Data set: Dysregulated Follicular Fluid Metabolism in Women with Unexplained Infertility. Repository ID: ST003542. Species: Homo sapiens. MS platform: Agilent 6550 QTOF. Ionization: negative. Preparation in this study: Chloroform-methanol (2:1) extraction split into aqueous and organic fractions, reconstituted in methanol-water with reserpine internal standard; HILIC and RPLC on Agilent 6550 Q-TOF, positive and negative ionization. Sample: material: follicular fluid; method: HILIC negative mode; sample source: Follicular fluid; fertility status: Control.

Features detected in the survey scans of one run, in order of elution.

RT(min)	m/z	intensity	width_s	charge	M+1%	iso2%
20.84	733.0030	1.2e3	138	-	-	-
20.84	670.9989	1.2e3	99	-	-	-
20.84	769.0046	1.2e3	146	-	-	-
20.84	745.0011	1.2e3	64	-	-	-
20.84	651.0000	1.2e3	51	-	-	-
20.84	773.0022	1.1e3	98	-	-	-
20.84	416.9997	1.1e3	17	-	-	-
20.84	536.9910	1.1e3	37	-	-	-
20.84	891.0194	1.1e3	113	-	-	-
20.84	394.9878	1.0e3	26	-	-	-
20.84	444.9926	9.6e2	38	-	-	-
20.84	928.0224	8.8e2	35	-	-	-
20.84	952.0232	8.5e2	43	-	-	-
20.84	956.0233	8.0e2	21	-	-	-
20.84	864.0141	7.7e2	26	-	-	-
20.85	466.9969	1.6e3	14	-	-	-
20.85	875.0117	1.3e3	88	1	52	101
20.85	839.0045	1.3e3	62	-	-	-
20.85	983.0188	1.3e3	76	1	62	-
20.85	939.0175	1.3e3	54	1	65	-
20.85	959.0177	1.3e3	76	-	-	-
20.85	652.9994	1.3e3	107	-	-	-
20.85	837.0097	1.2e3	137	-	-	-
20.85	923.0120	1.2e3	59	-	-	-
20.85	791.0094	1.2e3	32	-	-	-
20.85	681.0020	1.2e3	55	-	-	-
20.85	855.0096	1.2e3	46	-	-	-
20.85	829.0079	1.1e3	87	-	-	-
20.85	674.9990	1.1e3	156	-	-	-
20.85	848.9154	1.1e3	9	-	-	-
20.85	498.9943	1.1e3	22	-	-	-
20.85	617.0002	1.1e3	50	-	-	-
20.85	571.0007	1.0e3	22	-	-	-
20.85	530.9992	1.0e3	20	-	-	-
20.85	765.0126	1.0e3	130	-	-	-
20.85	510.9994	1.0e3	55	-	-	-
20.85	506.9933	9.9e2	38	-	-	-
20.85	538.9973	9.6e2	14	-	-	-
20.85	886.0174	9.1e2	34	-	-	-
20.85	614.9965	8.4e2	16	-	-	-
20.85	842.0124	8.2e2	45	-	-	-
20.85	874.0145	7.5e2	25	-	-	-
20.91	250.9892	1.7e3	23	-	-	-
20.91	913.0117	1.4e3	66	-	-	-
20.91	282.9946	1.3e3	10	-	-	-
20.91	234.9809	1.3e3	12	-	-	-
20.91	731.0080	1.3e3	183	-	-	-
20.91	857.0091	1.3e3	163	-	-	-
20.91	865.0159	1.2e3	33	-	-	-
20.91	893.0151	1.2e3	167	-	-	-
20.91	869.0092	1.2e3	45	-	-	-
20.91	977.0162	1.2e3	87	-	-	-
20.91	961.0178	1.2e3	63	1	71	101
20.91	702.9992	1.2e3	37	-	-	-
20.91	389.1139	1.2e3	97	-	-	-
20.91	887.0122	1.1e3	75	-	-	-
20.91	669.0056	1.1e3	31	-	-	-
20.91	384.9936	1.1e3	10	-	-	-
20.91	626.9967	1.1e3	26	-	-	-
20.91	516.9835	1.0e3	26	-	-	-
20.91	468.9925	8.8e2	14	-	-	-
20.91	992.0295	7.9e2	20	-	-	-
20.97	105.9572	1.8e3	21	-	-	-
20.97	921.0204	1.5e3	113	-	-	-
20.97	945.0139	1.4e3	55	1	60	97
20.97	290.9839	1.4e3	32	-	-	-
20.97	757.0053	1.4e3	94	-	-	-
20.97	915.0164	1.3e3	112	-	-	-
20.97	907.0152	1.3e3	123	1	64	-
20.97	933.0122	1.3e3	68	-	-	-
20.97	827.0059	1.3e3	69	-	-	-
20.97	805.0046	1.3e3	86	-	-	-
20.97	957.0188	1.3e3	126	-	-	-
20.97	917.0222	1.2e3	77	1	65	90
20.97	682.9320	1.2e3	17	-	-	-
20.97	987.0243	1.2e3	100	-	-	-
20.97	999.0253	1.2e3	48	-	-	-
20.97	871.0155	1.2e3	58	-	-	-
20.97	809.0069	1.2e3	111	-	-	-
20.97	861.0078	1.2e3	58	-	-	-
20.97	847.0063	1.2e3	88	-	-	-
20.97	298.9920	1.2e3	20	-	-	-
20.97	879.0150	1.2e3	66	-	-	-
20.97	715.0058	1.2e3	113	-	-	-
20.97	621.0021	1.2e3	81	-	-	-
20.97	795.0097	1.1e3	98	-	-	-
20.97	540.9938	8.7e2	24	-	-	-
20.97	150.8830	8.5e2	132	-	-	-
20.97	851.6479	7.9e2	24	-	-	-
21.00	106.0017	1.6e3	11	-	-	-
21.00	161.0062	1.5e3	15	-	-	-
21.00	556.9954	1.4e3	76	-	-	-
21.00	971.0203	1.3e3	86	-	-	-
21.00	278.9832	1.3e3	99	-	-	-
21.00	218.9837	1.3e3	27	-	-	-
21.00	815.0121	1.3e3	165	-	-	-
21.00	989.0261	1.3e3	144	-	-	-
21.00	993.0232	1.3e3	97	-	-	-
21.00	973.0193	1.3e3	62	1	71	-
21.00	953.0205	1.3e3	110	1	75	-
21.00	865.0121	1.3e3	128	-	-	-
21.00	897.0151	1.2e3	148	-	-	-
21.00	735.0031	1.2e3	140	-	-	-
21.00	841.0114	1.2e3	93	-	-	-
21.00	995.0193	1.2e3	85	1	69	-
21.00	126.0270	1.2e3	124	-	-	-
21.00	789.0111	1.2e3	49	-	-	-
21.00	380.9874	1.1e3	21	-	-	-
21.00	665.0054	9.9e2	20	-	-	-
21.00	980.0214	9.6e2	18	-	-	-
21.00	253.0116	8.4e2	16	-	-	-
21.00	450.9907	8.1e2	23	-	-	-
21.04	235.0961	1.4e3	18	-	-	-
21.04	929.0146	1.4e3	74	-	-	-
21.04	833.0087	1.2e3	107	-	-	-
21.04	927.0178	1.2e3	92	-	-	-
21.04	443.1632	1.1e3	139	-	-	-
21.04	558.1949	1.0e3	18	-	-	-
21.04	398.9951	9.6e2	31	-	-	-
21.04	486.9942	9.1e2	24	-	-	-
21.04	304.9783	8.8e2	21	-	-	-
21.04	330.0801	8.7e2	15	-	-	-
21.10	700.8980	1.3e3	13	-	-	-
21.10	221.0796	1.3e3	16	-	-	-
21.10	778.9987	8.1e2	13	-	-	-
21.14	650.9021	9.3e2	10	-	-	-
21.16	366.9343	1.0e3	16	-	-	-
21.16	372.1177	8.6e2	10	-	-	-
21.16	542.1958	8.3e2	10	-	-	-
21.17	794.9424	1.0e3	10	-	-	-
21.17	351.1303	7.2e2	10	-	-	-
21.21	744.9493	1.3e3	13	-	-	-
21.21	614.9848	6.1e2	8	-	-	-
21.27	580.9681	9.1e2	9	-	-	-
21.27	177.0376	8.2e2	13	-	-	-
21.27	514.2015	6.5e2	9	-	-	-
21.31	373.0766	1.2e3	14	-	-	-
21.31	528.2173	9.0e2	34	-	-	-
21.31	956.0274	8.3e2	15	-	-	-
21.35	493.3628	1.9e3	35	-	-	-
21.35	348.8620	1.7e3	37	-	-	-
21.35	923.0238	1.1e3	57	-	-	-
21.35	799.0170	1.1e3	90	-	-	-
21.35	831.0150	1.0e3	58	-	-	-
21.35	327.0027	9.3e2	19	-	-	-
21.35	422.9892	9.0e2	29	-	-	-
21.35	689.0019	8.3e2	24	-	-	-
21.35	679.0046	8.1e2	12	-	-	-
21.36	380.9755	1.9e3	16	-	-	-
21.36	330.9765	1.9e3	15	-	-	-
21.36	573.3219	1.4e3	9	-	-	-
21.36	557.3270	1.3e3	9	-	-	-
21.36	961.0335	1.2e3	12	-	-	-
21.36	401.1184	1.2e3	19	-	-	-
21.36	983.0291	1.1e3	80	-	-	-
21.36	639.0022	1.1e3	19	-	-	-
21.36	617.3475	1.0e3	9	-	-	-
21.36	507.3783	9.8e2	27	-	-	-
21.36	887.0193	9.7e2	81	-	-	-
21.36	771.0177	9.7e2	85	-	-	-
21.36	289.0641	9.6e2	41	-	-	-
21.36	290.0594	9.2e2	48	-	-	-
21.36	310.9894	9.2e2	24	-	-	-
21.36	573.2412	8.8e2	23	-	-	-
21.36	390.9891	8.5e2	12	-	-	-
21.36	982.0187	8.5e2	12	-	-	-
21.36	571.0062	8.4e2	22	-	-	-
21.36	336.9897	8.4e2	13	-	-	-
21.36	400.9880	7.9e2	24	-	-	-
21.36	422.9948	7.8e2	15	-	-	-
21.36	374.9948	7.2e2	18	-	-	-
21.40	280.9817	2.0e3	30	-	-	-
21.40	244.9813	1.7e3	13	-	-	-
21.40	971.0340	1.3e3	46	-	-	-
21.40	254.9839	1.2e3	43	-	-	-
21.40	959.0239	1.2e3	85	-	-	-
21.40	304.9861	1.1e3	18	-	-	-
21.40	338.9901	1.1e3	39	-	-	-
21.40	372.9913	1.1e3	29	-	-	-
21.40	807.0161	9.7e2	37	-	-	-
21.40	307.0308	9.3e2	53	-	-	-
21.40	683.0086	9.3e2	92	-	-	-
21.40	753.0156	9.1e2	15	-	-	-
21.40	368.9812	9.0e2	36	-	-	-
21.40	633.0035	9.0e2	17	-	-	-
21.40	705.0040	8.9e2	71	-	-	-
21.40	791.0129	8.9e2	93	-	-	-
21.40	298.9890	8.8e2	24	-	-	-
21.40	644.9967	8.6e2	20	-	-	-
21.46	218.9838	1.3e3	18	-	-	-
21.46	162.9966	1.3e3	18	-	-	-
21.46	523.2486	1.1e3	30	-	-	-
21.46	268.9842	1.1e3	35	-	-	-
21.46	897.0237	1.1e3	24	-	-	-
21.46	813.0198	1.0e3	29	-	-	-
21.46	208.9804	1.0e3	25	-	-	-
21.46	184.9810	9.3e2	34	-	-	-
21.46	292.9851	8.9e2	18	-	-	-
21.46	286.9882	8.8e2	27	-	-	-
21.46	737.0115	8.6e2	24	-	-	-
21.46	492.9992	8.4e2	51	-	-	-
21.46	990.0270	8.2e2	39	-	-	-
21.46	659.0057	7.9e2	39	-	-	-
21.46	518.9985	7.5e2	21	-	-	-
21.53	192.9850	2.0e3	38	-	-	-
21.53	168.9860	1.6e3	15	-	-	-
21.53	194.9858	1.4e3	19	-	-	-
21.53	232.9996	1.3e3	12	-	-	-
21.53	188.9936	1.2e3	23	-	-	-
21.53	224.9919	1.2e3	13	-	-	-
21.53	945.0221	1.1e3	87	-	-	-
21.53	590.9965	1.1e3	57	-	-	-
21.53	795.0059	1.0e3	56	-	-	-
21.53	502.2013	1.0e3	218	-	-	-
21.53	663.0064	9.9e2	36	-	-	-
21.53	330.0801	9.6e2	32	-	-	-
21.53	288.9899	9.6e2	34	-	-	-
21.53	402.9952	9.5e2	39	-	-	-
21.53	276.9882	9.5e2	19	-	-	-
21.53	869.0168	9.4e2	62	-	-	-
21.53	517.0047	9.3e2	46	-	-	-
21.53	671.0109	9.2e2	82	-	-	-
21.53	420.9950	9.1e2	29	-	-	-
21.53	699.0043	9.0e2	15	-	-	-
21.53	681.0051	8.6e2	15	-	-	-
21.56	589.0011	1.1e3	78	-	-	-
21.56	477.2111	1.1e3	11	-	-	-
21.56	283.1034	1.1e3	18	-	-	-
21.56	793.0120	9.9e2	64	-	-	-
21.56	146.9845	9.4e2	24	-	-	-
21.56	178.9897	9.4e2	36	-	-	-
21.56	415.1254	9.4e2	36	-	-	-
21.56	372.9974	9.2e2	17	-	-	-
21.56	586.9994	9.1e2	39	-	-	-
21.56	498.9862	9.0e2	27	-	-	-
21.56	512.9995	7.8e2	40	-	-	-
21.60	339.0740	1.8e3	17	-	-	-
21.60	413.1263	1.7e3	37	-	-	-
21.60	118.9892	1.6e3	19	-	-	-
21.60	204.9857	1.5e3	92	-	-	-
21.60	332.9942	1.2e3	66	-	-	-
21.60	182.9855	1.2e3	16	-	-	-
21.60	903.0213	1.0e3	75	-	-	-
21.60	961.0190	1.0e3	43	-	-	-
21.60	220.9804	1.0e3	22	-	-	-
21.60	829.0144	9.8e2	89	-	-	-
21.60	559.0018	9.3e2	38	-	-	-
21.60	773.0143	9.2e2	96	-	-	-
21.60	380.9902	9.0e2	34	-	-	-
21.60	522.9957	8.9e2	23	-	-	-
21.60	677.0084	8.7e2	42	-	-	-
21.60	741.0156	8.5e2	33	-	-	-
21.60	539.0037	7.5e2	19	-	-	-
21.66	401.1122	1.4e3	13	-	-	-
21.66	323.1572	1.3e3	21	-	-	-
21.66	567.0003	9.3e2	82	-	-	-
21.66	142.9886	9.2e2	39	-	-	-
21.66	464.9901	8.7e2	19	-	-	-
21.66	454.9986	8.6e2	35	-	-	-
21.66	496.9952	8.2e2	39	-	-	-
21.72	575.4258	1.5e3	29	-	-	-
21.72	373.0831	1.4e3	21	-	-	-
21.72	387.0936	1.4e3	81	-	-	-
21.72	973.0296	1.1e3	61	-	-	-
21.72	350.9883	1.1e3	15	-	-	-
21.72	352.9982	9.8e2	68	-	-	-
21.72	847.0198	9.6e2	46	-	-	-
21.72	819.0206	9.6e2	31	-	-	-
21.72	689.0072	8.7e2	94	-	-	-
21.75	161.0064	1.8e3	18	-	-	-
21.75	261.0509	1.2e3	42	-	-	-
21.75	576.4244	1.1e3	33	-	-	-
21.75	537.2475	1.1e3	26	-	-	-
21.75	481.2900	1.1e3	11	-	-	-
21.75	226.9904	9.8e2	19	-	-	-
21.75	327.0069	9.7e2	48	-	-	-
21.75	625.0037	9.6e2	73	-	-	-
21.75	504.9977	9.3e2	45	-	-	-
21.75	805.0129	9.3e2	60	-	-	-
21.75	414.9968	8.6e2	47	-	-	-
21.75	767.0147	8.1e2	49	-	-	-
21.75	222.9937	7.7e2	12	-	-	-
21.78	427.0783	1.5e3	47	-	-	-
21.78	171.0072	1.3e3	35	-	-	-
21.78	303.1937	1.2e3	48	-	-	-
21.78	388.9881	1.1e3	60	-	-	-
21.78	331.2429	1.0e3	47	-	-	-
21.78	429.0755	9.1e2	12	-	-	-
21.78	843.0251	8.9e2	15	-	-	-
21.78	574.9982	8.9e2	23	-	-	-
21.78	382.9928	8.8e2	38	-	-	-
21.78	464.9966	8.6e2	31	-	-	-
21.78	158.9838	8.1e2	13	-	-	-
21.85	602.4363	1.0e3	24	-	-	-
21.85	801.0207	9.5e2	19	-	-	-
21.85	132.9884	8.2e2	16	-	-	-
21.85	614.9988	8.0e2	25	-	-	-
21.91	735.0081	1.1e3	40	-	-	-
21.91	162.9984	9.0e2	26	-	-	-
21.91	548.9964	7.8e2	66	-	-	-
21.91	952.0232	7.0e2	21	-	-	-
21.91	280.9893	6.5e2	19	-	-	-
21.93	357.0920	2.0e3	27	-	-	-
21.93	281.1363	1.5e3	46	-	-	-
21.93	373.0801	1.2e3	38	-	-	-
21.93	400.9903	8.5e2	23	-	-	-
21.96	144.9879	1.2e3	20	-	-	-
21.96	437.0064	1.0e3	15	-	-	-
21.96	993.0114	9.4e2	15	-	-	-
21.96	787.0126	9.1e2	51	-	-	-
21.96	771.0071	8.5e2	38	-	-	-
21.96	330.0848	8.1e2	23	-	-	-
21.96	807.0057	7.9e2	17	-	-	-
22.03	210.9891	1.6e3	66	-	-	-
22.03	320.9925	9.3e2	18	-	-	-
22.03	283.1314	8.8e2	21	-	-	-
22.03	283.0996	8.5e2	25	-	-	-
22.03	649.0064	8.5e2	34	-	-	-
22.03	695.0007	7.5e2	29	-	-	-
22.07	307.1514	1.8e3	25	-	-	-
22.07	455.1101	1.2e3	101	-	-	-
22.07	338.9850	9.2e2	31	-	-	-
22.07	685.0080	9.1e2	72	-	-	-
22.07	457.1055	8.3e2	12	-	-	-
22.07	662.4081	7.5e2	21	-	-	-
22.07	521.0003	7.5e2	12	-	-	-
22.11	196.8380	2.0e3	15	-	-	-
22.11	287.1154	1.2e3	12	-	-	-
22.11	875.0112	9.3e2	18	-	-	-
22.11	338.9811	8.8e2	21	-	-	-
22.11	178.9901	8.0e2	23	-	-	-
22.11	468.9969	7.6e2	30	-	-	-
22.11	398.9984	6.9e2	16	-	-	-
22.13	237.0723	1.2e3	25	-	-	-
22.13	350.9845	1.1e3	55	-	-	-
22.13	731.0028	9.7e2	46	-	-	-
22.13	461.1583	9.0e2	15	-	-	-
22.13	761.0021	8.1e2	21	-	-	-
22.13	552.9997	8.1e2	31	-	-	-
22.13	542.1958	7.6e2	47	-	-	-
22.13	448.9968	7.0e2	32	-	-	-
22.13	515.0043	7.0e2	17	-	-	-
22.13	454.9952	6.7e2	16	-	-	-
22.16	843.0227	9.2e2	12	-	-	-
22.16	290.9871	9.1e2	13	-	-	-
22.16	132.0453	9.1e2	10	-	-	-
22.16	135.8916	8.7e2	28	-	-	-
22.16	971.0275	8.4e2	31	-	-	-
22.16	194.9911	7.9e2	12	-	-	-
22.16	484.9953	6.9e2	11	-	-	-
22.22	192.9911	1.2e3	17	-	-	-
22.22	544.9940	1.2e3	75	-	-	-
22.22	401.1190	1.0e3	34	-	-	-
22.22	502.9990	9.4e2	17	-	-	-
22.22	604.9954	9.3e2	41	-	-	-
22.22	504.9916	8.8e2	42	-	-	-
22.22	953.0220	8.7e2	35	-	-	-
22.22	695.0118	8.4e2	27	-	-	-
22.22	622.9968	8.1e2	34	-	-	-
22.22	489.0044	7.3e2	12	-	-	-
22.22	569.0045	6.7e2	20	-	-	-
22.26	699.0055	1.1e3	49	-	-	-
22.26	119.0142	9.9e2	47	-	-	-
22.26	558.9987	9.1e2	36	-	-	-
22.26	228.9866	8.5e2	18	-	-	-
22.28	213.9593	2.0e3	11	-	-	-
22.28	295.1311	1.3e3	38	-	-	-
22.28	923.0387	9.4e2	13	-	-	-
22.28	124.9882	9.4e2	7	-	-	-
22.28	620.9986	9.2e2	13	-	-	-
22.28	932.0227	8.5e2	29	-	-	-
22.28	466.9984	8.2e2	34	-	-	-
22.28	586.9998	8.2e2	28	-	-	-
22.28	442.0992	7.8e2	24	-	-	-
22.28	787.0039	7.5e2	18	-	-	-
22.28	684.9987	7.4e2	20	-	-	-
22.30	362.1298	1.0e3	29	-	-	-
22.30	801.0096	9.0e2	54	-	-	-
22.30	309.0458	7.9e2	32	-	-	-
22.30	601.0084	7.8e2	17	-	-	-
22.30	414.9938	7.3e2	15	-	-	-
22.30	310.9883	7.2e2	27	-	-	-
22.30	206.9853	6.7e2	5	-	-	-
22.30	432.9947	6.6e2	15	-	-	-
22.31	719.0147	1.0e3	19	-	-	-
22.31	511.0007	9.5e2	11	-	-	-
22.31	328.9820	9.5e2	29	-	-	-
22.31	373.0921	9.4e2	34	-	-	-
22.31	595.0000	7.6e2	9	-	-	-
22.31	318.0560	7.4e2	18	-	-	-
22.35	213.0143	1.2e3	14	-	-	-
22.35	217.0203	1.0e3	56	-	-	-
22.35	230.9829	9.6e2	29	-	-	-
22.35	789.0110	9.1e2	45	-	-	-
22.35	988.7590	8.9e2	13	-	-	-
22.35	278.9864	8.5e2	23	-	-	-
22.35	973.0185	8.5e2	45	-	-	-
22.35	208.8407	8.2e2	18	-	-	-
22.35	512.9949	8.0e2	21	-	-	-
22.35	599.0013	7.9e2	21	-	-	-
